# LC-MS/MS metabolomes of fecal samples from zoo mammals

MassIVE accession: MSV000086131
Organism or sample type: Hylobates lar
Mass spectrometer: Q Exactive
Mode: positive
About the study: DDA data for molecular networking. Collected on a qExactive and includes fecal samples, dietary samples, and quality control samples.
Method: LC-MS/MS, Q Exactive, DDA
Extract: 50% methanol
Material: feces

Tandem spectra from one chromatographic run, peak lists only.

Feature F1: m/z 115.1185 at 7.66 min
87.092; 69
58.065; 100
56.050; 13

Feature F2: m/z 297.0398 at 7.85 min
274.025; 22
256.263; 6
256.038; 14
251.036; 4
233.900; 5
233.022; 47
230.035; 5
230.000; 2
229.028; 5
228.042; 2
228.020; 43
215.011; 100
212.047; 8
205.027; 10
204.019; 2
201.072; 20
189.032; 23
187.016; 29
186.009; 4
171.021; 54
113.071; 91
99.055; 4

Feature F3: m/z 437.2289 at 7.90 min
396.205; 9
391.197; 5
373.188; 72
372.191; 7
355.179; 14
312.110; 9
299.115; 28
297.099; 12
289.094; 31
285.100; 10
284.091; 14
271.083; 100
257.068; 9
243.052; 10
215.057; 81
213.041; 7
203.021; 18
189.005; 26
187.027; 5
185.010; 12
173.010; 7
170.995; 7

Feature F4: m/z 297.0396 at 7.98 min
274.024; 22
256.263; 4
256.038; 12
251.035; 4
233.021; 53
230.035; 7
229.999; 2
229.027; 7
228.042; 3
228.020; 47
215.011; 100
212.047; 8
205.027; 11
202.004; 2
201.072; 12
189.032; 27
187.016; 36
186.008; 4
171.021; 53
113.071; 89
99.055; 4
80.948; 4

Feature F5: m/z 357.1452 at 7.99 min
357.147; 64
309.901; 17
304.952; 17
302.936; 21
292.913; 25
251.865; 18
245.741; 19
244.931; 16
244.893; 24
113.071; 100
80.948; 24

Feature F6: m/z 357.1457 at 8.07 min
315.230; 20
310.899; 19
304.952; 19
292.913; 26
291.727; 19
239.887; 15
113.071; 100
51.952; 12

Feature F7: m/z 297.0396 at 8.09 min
274.025; 18
256.263; 8
256.038; 14
251.035; 5
233.900; 3
233.022; 57
230.035; 5
229.028; 4
228.042; 2
228.020; 35
215.011; 100
212.047; 8
205.027; 9
201.071; 9
189.032; 27
187.016; 37
186.009; 3
171.021; 51
170.025; 2
113.071; 82
90.977; 2
85.076; 3

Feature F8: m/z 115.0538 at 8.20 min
87.092; 69
58.065; 100
56.050; 13

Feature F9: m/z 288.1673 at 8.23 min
246.009; 21
224.990; 49
223.995; 22
222.993; 100
206.982; 25
204.983; 57
201.134; 4
167.913; 4
116.071; 6
107.944; 4
104.044; 4
82.943; 4
69.002; 3
51.986; 4

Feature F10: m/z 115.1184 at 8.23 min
87.092; 67
58.065; 100
56.050; 14

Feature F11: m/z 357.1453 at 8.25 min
357.147; 70
292.912; 21
113.071; 100
80.948; 39

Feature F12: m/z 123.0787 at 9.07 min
123.079; 3
82.053; 100
60.985; 2

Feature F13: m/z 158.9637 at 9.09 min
118.040; 19
90.977; 100
66.034; 4
58.065; 5

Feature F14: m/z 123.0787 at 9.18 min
95.060; 3
82.052; 100
81.045; 6

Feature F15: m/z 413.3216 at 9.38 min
413.324; 100
372.166; 14
371.162; 21
315.253; 1
272.836; 1
107.967; 2
90.977; 3
68.066; 1
67.993; 1

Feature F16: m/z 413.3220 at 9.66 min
413.324; 100
389.420; 2
386.154; 2
372.166; 11
371.163; 13
274.262; 2
188.060; 2
90.977; 5

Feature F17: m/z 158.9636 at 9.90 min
136.050; 2
118.040; 3
117.091; 2
90.977; 100
66.034; 2
65.964; 1

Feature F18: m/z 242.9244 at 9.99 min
220.119; 28
202.109; 100
179.092; 15
166.085; 2
161.082; 41
142.159; 3
130.159; 2
106.951; 26
99.059; 2
71.086; 3
62.072; 2
61.928; 2
57.070; 4
51.071; 2

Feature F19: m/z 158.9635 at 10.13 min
135.055; 2
132.055; 3
118.040; 4
117.093; 2
100.037; 1
90.977; 100
82.902; 1
82.005; 1
78.993; 2
66.034; 3
54.079; 1

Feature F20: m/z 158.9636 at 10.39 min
132.056; 4
118.040; 7
117.092; 3
90.977; 100
81.903; 2
66.034; 3
63.071; 2
62.913; 1
58.065; 2
54.902; 2

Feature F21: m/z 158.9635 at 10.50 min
132.055; 3
130.825; 2
118.040; 7
117.092; 2
91.029; 1
90.977; 100

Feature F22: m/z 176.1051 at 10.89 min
176.106; 75
135.079; 100
135.003; 36
134.071; 30
107.967; 5
105.946; 3
98.095; 3
95.061; 5
94.053; 7
86.023; 4
82.053; 21

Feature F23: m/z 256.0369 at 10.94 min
233.991; 9
233.022; 31
215.010; 64
212.047; 9
205.027; 11
189.032; 44
187.016; 60
171.022; 100
120.988; 11
116.139; 8
113.071; 77
110.946; 7
90.880; 8
56.060; 7
50.902; 8

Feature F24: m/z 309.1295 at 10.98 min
309.130; 100
180.075; 2
158.040; 2
90.977; 22
70.925; 2
66.983; 2
61.076; 2

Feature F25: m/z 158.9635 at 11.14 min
132.056; 3
118.040; 3
104.116; 2
91.029; 2
90.977; 100
66.034; 2
58.066; 2
53.063; 1

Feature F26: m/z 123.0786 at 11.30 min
123.079; 6
95.060; 1
82.053; 100
81.045; 4

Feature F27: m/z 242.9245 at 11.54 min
238.733; 2
220.119; 29
202.109; 100
179.093; 23
161.082; 38
142.160; 3
106.950; 33
90.976; 2
88.900; 2

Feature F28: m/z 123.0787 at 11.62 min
123.080; 5
95.060; 1
83.060; 1
83.056; 1
82.053; 100
81.045; 4
54.034; 1

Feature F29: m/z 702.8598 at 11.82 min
362.925; 1
226.951; 100
158.964; 34
90.977; 15

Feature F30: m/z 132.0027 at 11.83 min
115.964; 1
111.020; 1
98.007; 2
97.010; 4
90.977; 100
89.115; 1
89.002; 4
88.112; 1
88.004; 6
74.097; 1
74.060; 11
73.029; 1
62.982; 1

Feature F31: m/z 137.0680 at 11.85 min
137.069; 100
121.089; 24
106.950; 25
96.068; 29
96.056; 23
95.060; 45
94.008; 23
91.054; 47
84.056; 23

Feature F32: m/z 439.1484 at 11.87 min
419.044; 5
371.162; 100
357.147; 80
337.886; 4
332.935; 4
264.087; 4
133.087; 8
124.940; 4
113.069; 4
98.919; 19
90.977; 8
89.060; 5
70.047; 4

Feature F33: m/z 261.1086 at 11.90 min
261.110; 100
196.956; 100
178.946; 97
150.951; 28
148.152; 26
141.857; 23
124.923; 28
90.977; 23

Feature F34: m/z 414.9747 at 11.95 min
363.965; 59
359.934; 34
345.954; 19
335.971; 2
331.939; 6
315.944; 8
301.929; 5
287.949; 19
256.037; 8
233.021; 25
228.043; 8
215.011; 46
205.027; 21
189.032; 2
187.016; 54
186.009; 4
171.022; 4
137.069; 12
115.086; 2
113.071; 100
99.055; 4
90.977; 9

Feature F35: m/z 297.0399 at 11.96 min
274.024; 10
256.037; 12
251.035; 2
233.021; 51
230.035; 3
229.027; 2
228.042; 2
228.019; 21
215.011; 100
212.048; 8
211.989; 1
205.027; 9
201.072; 1
189.032; 29
187.016; 37
186.009; 2
183.993; 1
173.001; 1
171.021; 53
113.071; 62
99.055; 1
85.076; 3

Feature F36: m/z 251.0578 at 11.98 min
214.027; 2
210.033; 8
205.027; 2
203.032; 1
200.996; 11
191.011; 10
188.995; 3
187.037; 6
187.016; 6
186.928; 2
185.021; 7
173.001; 23
170.985; 6
169.026; 7
157.006; 2
145.990; 4
113.964; 3
113.071; 100
99.055; 2
97.040; 2
72.937; 2
56.050; 2

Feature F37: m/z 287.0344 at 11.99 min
246.009; 16
241.004; 1
240.939; 2
235.895; 1
222.993; 100
204.982; 46
155.974; 1
113.071; 2

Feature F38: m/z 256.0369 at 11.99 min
256.039; 3
233.022; 22
228.042; 2
215.011; 54
212.048; 7
205.027; 12
189.032; 48
187.016; 54
173.001; 3
171.021; 100
113.071; 57
85.076; 4

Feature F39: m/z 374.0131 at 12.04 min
350.999; 19
332.988; 21
304.993; 95
303.999; 22
295.008; 45
286.981; 13
286.884; 71
276.999; 11
268.873; 77
260.009; 10
254.930; 12
236.919; 13
228.879; 19
224.087; 10
219.007; 11
203.069; 34
202.073; 25
201.072; 100
191.012; 23
189.017; 18
188.024; 11
113.071; 24

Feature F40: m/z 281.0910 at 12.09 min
240.065; 12
235.060; 9
217.049; 100
199.038; 46
189.054; 3
171.044; 2
102.970; 3
84.959; 18

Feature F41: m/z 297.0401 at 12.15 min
274.024; 17
256.037; 12
250.938; 11
233.021; 48
232.927; 19
232.025; 6
228.019; 41
224.088; 8
219.082; 6
215.011; 100
214.974; 6
214.015; 7
212.048; 7
205.027; 9
201.072; 69
189.032; 28
187.016; 35
183.061; 6
173.077; 6
171.021; 52
170.025; 9
113.071; 86

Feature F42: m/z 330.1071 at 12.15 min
284.883; 36
284.845; 17
282.882; 29
266.873; 48
265.873; 27
264.872; 48
256.038; 16
254.888; 18
252.050; 24
244.889; 28
237.911; 27
236.877; 21
234.040; 100
233.022; 40
226.875; 27
215.011; 92
214.974; 15
189.032; 18
187.016; 42
171.021; 46
113.071; 52
90.977; 17

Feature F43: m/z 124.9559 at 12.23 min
120.032; 2
119.951; 2
107.085; 2
102.028; 2
102.022; 6
101.025; 3
99.025; 3
97.029; 2
92.024; 1
90.020; 72
84.044; 3
83.930; 5
83.060; 10
83.049; 2
81.014; 100
79.054; 2
72.009; 17
60.958; 39
59.961; 1
58.961; 1
56.050; 1
55.055; 1

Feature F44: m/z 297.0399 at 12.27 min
274.025; 9
256.038; 12
233.022; 46
232.987; 7
232.925; 3
231.900; 3
230.035; 3
228.042; 3
228.020; 21
224.088; 3
219.083; 2
215.011; 100
214.974; 11
212.048; 8
205.027; 8
201.072; 27
189.032; 27
187.016; 36
183.061; 2
171.021; 53
113.071; 67
85.076; 3

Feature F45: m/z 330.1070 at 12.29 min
282.883; 33
266.867; 48
265.873; 10
264.871; 72
254.888; 13
252.050; 13
243.852; 37
237.908; 23
236.877; 23
234.040; 73
233.021; 45
226.894; 13
216.013; 21
215.011; 100
214.974; 11
212.048; 10
208.883; 9
189.032; 34
187.016; 52
171.021; 82
141.959; 11
113.071; 78

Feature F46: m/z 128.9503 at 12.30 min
122.019; 3
112.967; 2
112.099; 1
111.968; 55
109.022; 5
108.023; 7
101.071; 1
97.015; 9
95.012; 20
94.012; 21
93.020; 3
88.076; 7
86.006; 100
85.007; 81
84.015; 2
77.001; 5
76.001; 3
68.943; 1
58.065; 2

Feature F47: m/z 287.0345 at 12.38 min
246.009; 14
240.938; 1
222.993; 100
221.996; 1
204.982; 42
149.012; 1
113.071; 3

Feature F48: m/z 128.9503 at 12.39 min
122.019; 3
111.968; 59
109.022; 4
108.023; 2
97.015; 5
95.012; 18
94.012; 12
93.020; 2
88.076; 6
86.006; 100
85.007; 47
84.015; 2
77.001; 5

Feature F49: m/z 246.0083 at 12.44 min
246.009; 9
223.067; 33
222.993; 100
222.029; 11
217.998; 2
205.056; 10
204.983; 39
204.019; 11
203.904; 6
195.072; 6
194.982; 12
193.003; 8
186.009; 19
180.984; 5
180.955; 5
176.972; 24
176.024; 2
146.961; 5
128.951; 6
115.087; 2
113.964; 2
113.071; 8

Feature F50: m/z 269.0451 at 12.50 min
228.231; 2
228.043; 10
228.019; 4
222.939; 2
208.883; 3
205.027; 38
200.024; 2
199.017; 2
191.011; 1
187.016; 100
183.012; 6
173.001; 3
115.086; 3
113.071; 26

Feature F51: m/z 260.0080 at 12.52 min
215.011; 2
208.014; 4
205.028; 2
202.004; 4
196.933; 1
191.011; 6
188.024; 22
187.016; 8
177.007; 13
173.023; 6
173.001; 4
172.953; 2
170.985; 4
167.023; 2
155.975; 6
155.013; 2
149.012; 9
130.967; 1
115.979; 2
114.079; 19
113.071; 100
85.076; 2

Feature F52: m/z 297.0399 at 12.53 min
274.025; 3
256.037; 11
251.885; 1
250.933; 2
233.022; 48
232.984; 2
232.923; 3
231.900; 3
228.043; 2
228.019; 6
219.082; 1
215.011; 100
212.048; 5
205.027; 9
201.072; 14
197.890; 2
189.032; 26
187.016; 37
171.021; 52
115.087; 2
113.071; 51
85.076; 3

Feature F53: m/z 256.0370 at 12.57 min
256.037; 4
233.022; 29
215.011; 57
212.048; 6
205.027; 13
204.019; 2
189.032; 51
187.016; 56
173.001; 3
171.021; 100
113.071; 62
85.076; 4

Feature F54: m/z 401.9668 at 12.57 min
360.941; 1
336.801; 2
326.818; 1
308.808; 3
304.951; 5
282.883; 4
264.873; 8
256.038; 11
233.022; 54
215.011; 100
212.048; 2
205.027; 4
189.032; 13
187.016; 15
171.021; 21
113.071; 18

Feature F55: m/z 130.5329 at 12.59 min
114.965; 2
113.963; 60
111.968; 2
110.020; 3
99.013; 4
96.009; 10
87.004; 100
86.006; 3
77.999; 6
72.937; 2

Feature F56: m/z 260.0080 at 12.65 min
236.901; 2
218.910; 1
215.011; 3
213.885; 2
208.014; 4
205.027; 1
202.003; 3
196.933; 2
191.012; 6
190.003; 3
188.024; 23
187.016; 4
177.007; 6
173.023; 1
173.001; 5
171.993; 1
170.985; 4
155.975; 3
149.012; 5
115.979; 4
114.079; 22
113.071; 100

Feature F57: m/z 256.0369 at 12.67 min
256.037; 3
233.022; 28
215.011; 54
212.048; 7
205.027; 13
189.032; 55
187.016; 56
173.001; 2
171.021; 100
113.071; 62
85.076; 3

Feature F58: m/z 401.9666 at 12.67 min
336.802; 1
326.818; 2
318.792; 1
308.808; 3
304.952; 3
282.883; 5
264.873; 9
256.038; 10
254.889; 2
236.878; 1
233.022; 52
215.011; 100
212.047; 3
205.028; 4
189.032; 12
187.016; 15
171.021; 20
113.071; 18
85.076; 2

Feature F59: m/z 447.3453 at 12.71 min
382.844; 4
366.848; 3
364.833; 5
350.816; 16
349.949; 24
347.970; 10
345.978; 3
336.803; 3
322.959; 17
322.824; 3
321.954; 100
315.944; 4
308.807; 4
307.938; 13
304.951; 63
298.822; 5
289.928; 3
279.896; 3
255.923; 3
253.881; 5
115.086; 3
113.071; 12

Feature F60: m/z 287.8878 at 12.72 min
246.009; 10
241.880; 2
226.893; 3
223.995; 12
223.919; 3
222.993; 100
222.932; 2
222.898; 3
208.883; 2
205.985; 4
204.982; 43
197.891; 2
113.071; 3

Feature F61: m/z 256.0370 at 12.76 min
256.038; 2
233.022; 25
222.031; 2
215.011; 54
212.048; 5
205.027; 10
189.032; 50
187.016; 55
173.000; 3
171.021; 100
113.071; 61
85.076; 4

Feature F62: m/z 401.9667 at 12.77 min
336.802; 2
308.806; 4
304.951; 5
282.884; 5
264.873; 8
256.038; 10
233.022; 57
215.011; 100
212.048; 3
205.027; 5
189.032; 12
187.016; 15
171.021; 21
113.071; 19

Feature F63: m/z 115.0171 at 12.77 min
87.092; 67
71.029; 4
58.065; 100
56.050; 13
